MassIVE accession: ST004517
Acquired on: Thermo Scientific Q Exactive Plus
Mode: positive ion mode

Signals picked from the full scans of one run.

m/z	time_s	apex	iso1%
593.9760	666	4.1e6	-
594.5782	666	3.2e6	-
590.7717	666	2.1e6	-
761.4393	666	2.1e6	65
590.9721	666	2.0e6	-
570.5571	666	1.8e6	-
587.3661	666	1.7e6	-
583.9608	666	1.6e6	-
469.6116	666	1.6e6	62
570.7580	666	1.5e6	-
594.7791	666	1.4e6	-
587.7672	666	1.1e6	-
570.9590	666	1.1e6	-
591.1728	666	1.1e6	-
580.9573	666	1.0e6	-
738.4631	666	1.0e6	-
724.4029	666	8.7e5	77
226.1802	666	8.0e5	-
90.8393	666	7.9e5	-
575.5563	666	7.8e5	-
556.9361	666	7.5e5	-
572.3520	666	6.8e5	-
591.3717	666	6.4e5	-
560.3422	666	6.3e5	-
578.9624	666	5.7e5	-
568.9467	666	5.4e5	-
752.9261	666	5.0e5	100
563.9475	666	5.0e5	-
557.1364	666	4.9e5	-
90.9526	667	2.4e6	-
590.5709	667	2.2e6	-
577.1499	667	2.2e6	29
586.1560	667	2.0e6	-
337.2523	667	1.9e6	-
579.3625	667	1.9e6	-
584.1615	667	1.8e6	-
587.5671	667	1.8e6	-
580.5558	667	1.7e6	27
587.9671	667	1.6e6	-
580.3545	667	1.6e6	40
